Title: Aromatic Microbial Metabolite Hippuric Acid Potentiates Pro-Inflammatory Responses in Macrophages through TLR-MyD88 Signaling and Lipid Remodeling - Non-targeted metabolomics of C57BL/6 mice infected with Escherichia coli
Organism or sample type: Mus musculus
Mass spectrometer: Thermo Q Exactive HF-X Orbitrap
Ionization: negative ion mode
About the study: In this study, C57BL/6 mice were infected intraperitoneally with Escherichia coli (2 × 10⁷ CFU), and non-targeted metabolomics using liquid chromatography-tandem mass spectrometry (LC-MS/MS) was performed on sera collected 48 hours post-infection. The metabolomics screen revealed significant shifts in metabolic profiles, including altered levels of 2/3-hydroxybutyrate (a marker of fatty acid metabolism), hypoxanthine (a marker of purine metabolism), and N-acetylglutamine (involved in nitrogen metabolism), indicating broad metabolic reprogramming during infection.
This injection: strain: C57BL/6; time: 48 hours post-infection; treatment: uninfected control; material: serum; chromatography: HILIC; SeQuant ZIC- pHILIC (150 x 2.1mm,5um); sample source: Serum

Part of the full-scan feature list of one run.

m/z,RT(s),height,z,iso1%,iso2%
129.0557,106,3.0e7,1,6,-
437.2678,106,2.8e7,1,21,-
476.2789,106,8.6e6,1,24,-
188.9864,108,9.2e6,1,6,4
172.0980,108,8.4e6,-,-,-
78.9590,108,5.3e6,-,-,-
604.3270,109,2.2e7,-,-,-
457.2368,109,1.1e7,1,25,-
463.2838,109,9.0e6,-,-,-
112.9856,109,5.5e6,-,-,-
582.3426,110,3.0e7,1,30,-
459.2524,110,1.9e7,1,36,-
377.2701,110,7.8e6,-,-,-
461.2685,110,7.1e6,1,20,-
580.3267,112,8.4e7,1,31,-
433.2366,112,5.8e7,1,21,3
488.2790,112,6.7e6,1,25,-
556.3265,113,1.3e8,1,27,5
409.2365,113,9.3e7,1,21,3
435.2521,113,5.4e7,1,21,-
494.3260,113,2.4e7,1,25,4
518.3260,113,1.4e7,1,27,-
464.2787,113,1.3e7,1,24,4
468.2499,113,6.4e6,1,25,4
78.9591,114,5.8e6,-,-,-
115.0400,115,2.1e7,1,5,-
172.0980,115,8.8e6,1,8,-
128.0843,117,5.2e6,-,-,-
407.2808,118,1.2e8,1,28,3
158.0823,118,1.3e7,-,-,-
192.0668,119,7.5e7,1,10,-
184.0712,119,6.7e7,-,-,-
178.0511,119,3.0e7,-,-,-
117.0557,119,2.5e7,-,-,-
393.2653,119,2.1e7,1,23,-
190.0545,119,1.1e7,-,-,-
87.0452,119,6.7e6,-,-,-
91.0221,119,6.5e6,-,-,-
75.0088,121,1.3e7,-,-,-
166.0544,122,8.7e6,1,5,-
75.0088,127,2.4e8,-,-,-
75.0088,129,3.3e8,1,3,-
75.0088,132,3.8e8,1,2,-
75.0088,134,4.2e8,1,3,1
75.0088,138,4.2e8,1,2,1
253.2176,139,1.9e7,-,-,-
184.0712,142,8.6e6,-,-,-
75.0088,143,3.6e8,-,-,-
93.0346,144,6.4e6,-,-,-
192.0668,150,8.2e6,-,-,-
129.0557,150,6.3e6,-,-,-
283.2644,151,1.4e7,1,19,-
184.0712,151,1.2e7,-,-,-
93.0346,151,7.8e6,-,-,-
75.0088,152,3.0e8,1,0,-
253.2176,152,2.6e7,-,-,-
76.0121,152,7.6e6,-,-,-
255.2333,155,7.2e7,-,-,-
178.0510,156,8.5e6,-,-,-
75.0088,158,2.4e8,1,2,-
126.0609,158,2.5e7,-,-,-
184.0712,159,4.1e7,-,-,-
93.0346,159,9.0e6,1,7,-
112.9856,159,6.3e6,-,-,-
126.0609,160,4.6e7,-,-,-
94.9806,160,1.1e7,-,-,-
580.3268,161,2.7e7,1,28,-
192.0668,161,2.2e7,1,10,-
556.3266,162,4.4e7,1,24,5
409.2366,162,2.9e7,1,22,3
433.2366,162,2.0e7,1,19,3
435.2521,162,1.8e7,1,24,3
582.3428,162,1.0e7,1,31,-
129.0557,162,8.0e6,-,-,-
494.3261,162,7.2e6,1,25,5
459.2525,162,6.9e6,1,34,-
237.1247,162,5.1e6,1,13,-
184.0712,164,3.0e8,1,3,-
178.0511,164,1.3e8,1,10,-
126.0609,164,8.0e7,1,7,-
183.0679,164,1.3e7,-,-,-
140.0813,164,1.3e7,-,-,-
251.1289,164,1.1e7,-,-,-
121.0295,164,6.4e6,1,6,-
134.0612,164,5.3e6,-,-,-
407.2808,165,1.1e8,1,27,3
144.0667,165,4.3e7,1,5,-
393.2653,165,2.1e7,1,24,3
117.0557,165,1.8e7,1,3,-
87.0452,165,1.6e7,-,-,-
176.0388,165,1.2e7,-,-,-
264.1373,165,9.5e6,1,8,-
295.1190,165,9.3e6,-,-,-
121.0407,165,8.6e6,-,-,-
252.1325,165,5.4e6,-,-,-
309.1017,165,5.3e6,-,-,-
202.0512,166,1.2e8,-,-,-
188.0718,166,6.6e7,1,11,-
245.0934,166,3.7e7,-,-,-
94.9806,166,1.0e7,-,-,-
443.1565,166,6.1e6,1,16,-
103.0401,167,6.6e7,1,6,-
142.0510,167,7.6e6,-,-,-
160.0701,167,5.1e6,2,14,-
212.0025,168,4.3e8,1,8,4
125.0357,168,3.6e7,1,5,-
172.9915,168,2.2e7,-,-,-
87.0088,168,1.8e7,-,-,-
151.0513,169,7.1e6,1,6,-
87.0088,172,2.1e8,1,4,1
94.9807,172,1.2e7,-,-,-
87.0088,175,2.4e8,1,3,1
75.0088,175,1.7e8,1,2,-
87.0088,178,1.7e8,1,4,-
75.0088,178,1.7e8,-,-,-
204.0668,179,2.2e7,1,10,1
75.0088,184,1.0e8,-,-,-
283.0826,184,6.9e6,1,13,-
75.0088,186,8.9e7,-,-,-
212.0026,188,2.2e7,-,-,-
255.2333,188,1.3e7,-,-,-
94.9807,188,1.3e7,-,-,-
103.0401,188,1.2e7,-,-,-
184.0712,188,9.2e6,-,-,-
93.0346,188,6.0e6,-,-,-
179.0351,189,1.0e7,1,6,-
103.0401,196,9.8e7,-,-,-
111.0200,196,2.0e7,1,3,-
218.1036,199,1.6e7,1,9,-
104.0434,200,7.3e6,-,-,-
166.0544,200,7.3e6,-,-,-
89.0245,202,1.8e8,-,-,-
166.0180,202,1.6e7,1,4,4
201.0578,202,6.3e6,-,-,-
104.0434,204,7.9e6,-,-,-
184.0712,204,5.6e6,-,-,-
89.0245,205,5.1e8,1,0,-
89.0244,207,8.3e8,1,0,1
90.0277,207,2.9e7,-,-,-
201.0577,207,1.4e7,1,7,-
89.0244,208,1.0e9,1,0,1
103.0401,208,1.7e8,1,5,1
75.0088,211,4.3e7,-,-,-
221.0125,211,5.6e6,-,-,-
89.0245,212,1.5e9,1,6,-
89.0244,214,1.7e9,1,5,-
89.0244,217,2.1e9,-,-,-
89.0244,218,2.1e9,-,-,-
89.0174,221,7.0e6,-,-,-
89.0176,222,8.8e6,-,-,-
89.0223,222,7.7e6,-,-,-
188.0453,223,5.7e6,-,-,-
186.0456,224,2.2e7,-,-,-
89.0244,225,2.7e9,1,4,1
187.0420,227,9.3e7,-,-,-
186.0457,227,2.2e7,1,7,-
89.0179,227,9.0e6,-,-,-
89.0313,227,8.0e6,-,-,-
87.0089,228,1.8e7,-,-,-
221.0124,228,6.1e6,-,-,-
181.0507,230,1.6e7,1,9,-
89.0245,231,1.6e9,1,6,1
89.0244,233,1.3e9,1,2,1
75.0088,233,8.5e6,1,4,-
103.0401,234,5.6e7,-,-,-
181.0507,235,1.4e7,-,-,-
103.0401,236,5.5e7,-,-,-
87.0089,236,1.4e7,-,-,-
91.0286,236,5.7e6,-,-,-
93.0346,239,5.6e6,-,-,-
103.0401,240,4.9e7,-,-,-
166.0543,240,9.8e6,-,-,-
94.9806,241,1.4e7,-,-,-
89.0244,244,6.7e8,1,2,-
103.0401,245,3.6e7,-,-,-
166.0544,245,9.0e6,-,-,-
103.0401,251,3.2e7,-,-,-
166.0544,251,9.8e6,-,-,-
112.0517,251,7.8e6,-,-,-
255.2333,253,1.3e7,1,18,1
281.2488,253,1.2e7,1,18,2
279.2332,253,8.4e6,1,17,2
166.0544,254,9.3e6,-,-,-
91.0400,255,1.5e7,-,-,-
93.0346,255,5.9e6,-,-,-
112.0517,256,8.3e6,1,4,-
75.0088,256,5.2e6,-,-,-
89.0245,258,3.4e8,-,-,-
93.0346,259,6.1e6,1,7,-
187.0421,260,6.8e6,-,-,-
75.0088,260,5.0e6,-,-,-
103.0401,261,2.5e7,-,-,-
89.0245,263,3.0e8,-,-,-
135.0662,263,2.6e7,-,-,-
103.0401,263,2.4e7,-,-,-
89.0245,264,3.2e8,-,-,-
166.0544,264,9.8e6,-,-,-
116.0353,264,6.5e6,1,4,-
91.0400,265,2.7e7,1,4,-
135.0663,272,5.4e7,1,5,-
91.0400,272,1.8e7,-,-,-
89.0244,274,2.7e8,-,-,-
94.9806,274,1.6e7,-,-,-
103.0401,276,2.2e7,-,-,-
128.0353,277,1.2e7,-,-,-
111.0200,277,1.0e7,-,-,-
89.0244,278,2.6e8,-,-,-
93.0346,278,6.4e6,-,-,-
89.0244,280,2.5e8,-,-,-
243.0624,280,9.7e6,1,11,-
89.0244,282,2.5e8,-,-,-
128.0354,282,2.2e7,-,-,-
124.9914,285,1.2e7,-,-,-
128.0353,286,3.0e7,-,-,-
111.0200,286,1.6e7,1,4,-
103.0149,288,2.0e7,-,-,-
94.9806,289,1.6e7,-,-,-
155.0099,289,5.2e6,1,5,-
89.0245,290,2.3e8,-,-,-
124.9914,290,2.6e7,1,2,-
94.9806,290,1.5e7,-,-,-
128.0353,291,3.1e7,1,5,1
103.0149,291,3.1e7,-,-,-
128.0353,296,3.2e7,1,5,-
124.9914,297,2.9e7,-,-,-
103.0400,297,1.6e7,-,-,-
103.0150,300,3.1e7,-,-,-
103.0401,300,1.1e7,-,-,-
135.0313,300,1.0e7,-,-,-
166.0544,300,9.7e6,-,-,-
103.0150,302,2.3e7,-,-,-
94.9807,302,1.6e7,-,-,-
103.0400,302,8.9e6,-,-,-
75.0088,305,5.5e6,-,-,-
89.0245,306,1.5e8,-,-,-
124.9914,306,2.4e7,-,-,-
135.0313,306,1.1e7,1,5,-
94.9807,309,1.6e7,-,-,-
93.0346,309,6.3e6,-,-,-
128.0354,317,3.0e7,-,-,-
124.9914,317,1.8e7,-,-,-
94.9807,317,1.6e7,-,-,-
93.0346,319,5.7e6,-,-,-
75.0088,320,8.1e6,1,3,-
174.0990,322,8.9e6,-,-,-
89.0245,323,6.7e7,-,-,-
164.0719,323,5.4e7,1,10,-
103.0401,323,5.9e6,-,-,-
166.0544,324,1.1e7,-,-,-
124.9914,326,1.1e7,-,-,-
93.0346,326,5.5e6,-,-,-
128.0354,329,2.3e7,-,-,-
94.9807,329,1.5e7,-,-,-
89.0245,333,3.7e7,-,-,-
128.0353,333,1.9e7,-,-,-
94.9806,333,1.6e7,-,-,-
89.0245,341,3.0e7,-,-,-
94.9806,341,1.5e7,-,-,-
75.0088,342,6.5e6,-,-,-
166.0544,345,1.1e7,-,-,-
93.0346,345,5.1e6,-,-,-
80.9169,346,5.5e6,-,-,-
78.9189,347,7.6e6,-,-,-
89.0245,349,2.8e7,-,-,-
80.9169,350,1.2e7,-,-,-
75.0088,351,6.0e6,-,-,-
130.0873,353,3.8e7,-,-,-
94.9806,354,1.5e7,-,-,-
78.9189,358,2.1e7,-,-,-
166.0544,358,1.1e7,-,-,-
80.9168,360,2.5e7,-,-,-
89.0245,360,2.1e7,-,-,-
94.9806,361,1.5e7,-,-,-
178.0722,362,5.1e6,1,6,-
142.9172,363,9.5e6,1,2,-
140.9193,363,9.2e6,-,-,-
137.1045,363,6.8e6,-,-,-
131.0906,364,5.1e6,1,6,-
80.9169,365,2.8e7,-,-,-
78.9190,365,2.3e7,-,-,-
94.9807,365,1.5e7,-,-,-
89.0244,367,3.0e7,-,-,-
130.0873,368,7.6e7,-,-,-
80.9169,368,2.5e7,-,-,-
78.9189,368,2.1e7,-,-,-
89.0245,369,3.4e7,-,-,-
94.9806,369,1.5e7,-,-,-
78.9189,373,1.8e7,-,-,-
151.0261,373,1.6e7,-,-,-
80.9169,374,1.9e7,-,-,-
78.9189,376,1.7e7,-,-,-
94.9807,376,1.6e7,-,-,-
80.9168,377,2.1e7,-,-,-
130.0873,378,4.5e7,-,-,-
151.0261,379,4.6e7,-,-,-
78.9189,381,1.4e7,-,-,-
166.0543,381,1.1e7,-,-,-
230.9525,381,6.2e6,1,5,94
130.0873,383,5.2e7,-,-,-
94.9807,383,1.7e7,-,-,-
80.9169,385,1.5e7,-,-,-
163.0613,387,3.7e7,-,-,-
130.0873,389,4.0e7,1,0,-
151.0261,390,5.5e7,1,5,-
163.0613,391,4.5e7,1,6,1
148.0438,392,6.7e6,-,-,-
94.9806,394,1.9e7,-,-,-
130.0874,395,1.9e7,-,-,-
151.0262,396,4.5e7,-,-,-
94.9807,396,1.8e7,-,-,-
96.9698,400,1.4e7,-,-,-
96.9698,401,1.7e7,-,-,-
148.0438,401,9.5e6,-,-,-
98.9669,403,6.2e6,-,-,-
94.9807,404,1.7e7,-,-,-
197.8081,406,1.6e7,-,-,-
195.8111,406,1.3e7,-,-,-
199.8051,406,7.3e6,-,-,-
94.9806,408,1.8e7,-,-,-
96.9698,410,3.4e7,-,-,-
199.0379,413,1.4e7,1,6,1
208.9347,413,6.3e6,-,-,-
98.9669,415,1.6e7,-,-,-
96.9698,416,5.6e7,-,-,-
94.9807,417,1.7e7,-,-,-
152.9958,419,9.0e6,1,3,-
259.1301,419,6.3e6,1,12,-
203.0828,421,6.9e7,1,12,-
243.0624,421,1.9e7,1,10,1
96.9698,423,6.0e7,-,-,-
98.9668,423,2.2e7,-,-,-
208.9347,423,1.1e7,-,-,-
98.9668,425,2.4e7,-,-,-
197.8081,425,9.8e6,-,-,-
195.8111,425,7.0e6,-,-,-
116.0717,425,6.7e6,-,-,-
96.9698,428,6.5e7,1,0,1
96.9698,431,7.4e7,1,0,40
210.9317,432,6.2e6,-,-,-
179.0562,432,5.1e6,1,5,-
96.9698,434,7.9e7,-,-,-
98.9669,434,2.9e7,-,-,-
208.9348,434,1.6e7,-,-,-
197.8081,435,3.4e7,-,-,-
195.8112,435,2.6e7,-,-,-
199.8051,435,1.6e7,-,-,-
160.8421,435,1.3e7,-,-,-
162.8392,435,1.2e7,-,-,-
96.9698,436,7.8e7,-,-,-
116.0717,436,3.0e7,1,5,-
98.9668,437,3.0e7,-,-,-
135.0299,437,1.9e7,-,-,-
96.9698,440,8.1e7,-,-,-
98.9668,441,3.5e7,-,-,-
116.0717,441,3.0e7,-,-,-
135.0299,442,3.1e7,1,4,1
88.0404,442,9.7e6,1,4,-
96.9698,443,9.9e7,-,-,-
131.0461,443,1.3e7,1,5,-
135.0299,444,2.8e7,1,4,1
88.0404,444,1.5e7,1,3,-
131.0462,444,1.4e7,1,4,-
167.0229,444,1.2e7,1,3,31
96.9698,445,1.0e8,-,-,-
197.8081,445,1.4e7,-,-,-
160.8422,445,1.3e7,-,-,-
162.8392,445,1.2e7,-,-,-
195.8111,445,1.1e7,-,-,-
114.0560,446,7.0e6,1,4,-
173.0092,447,5.8e6,1,6,-
96.9698,449,9.9e7,-,-,-
98.9668,449,3.8e7,-,-,-
94.9807,449,1.4e7,-,-,-
246.0574,449,5.7e6,1,7,32
96.9698,450,9.7e7,-,-,-
324.0727,450,6.7e6,1,12,1
96.9698,453,1.1e8,1,1,38
94.9807,453,1.3e7,-,-,-
135.0300,455,5.3e7,-,-,-
96.9698,458,1.0e8,-,-,-
135.0299,458,5.4e7,1,4,1
215.0330,460,1.4e7,1,6,35
94.9807,460,1.3e7,-,-,-
226.9966,461,1.6e7,1,6,35
167.0211,463,1.6e8,1,6,1
94.9806,463,1.9e7,-,-,-
197.8081,463,1.3e7,-,-,-
195.8111,463,1.0e7,-,-,-
199.8051,463,6.2e6,-,-,-
166.0544,463,5.6e6,1,2,-
94.9806,464,1.8e7,-,-,-
335.0497,465,3.4e7,1,11,1
168.0243,466,9.0e6,1,2,-
94.9807,469,2.0e7,-,-,-
166.0544,469,6.2e6,-,-,-
180.0667,472,4.4e7,1,10,-
94.9806,472,2.0e7,-,-,-
245.0433,472,6.2e6,1,6,2
190.0939,473,6.7e6,-,-,-
157.0367,474,3.4e7,1,4,-
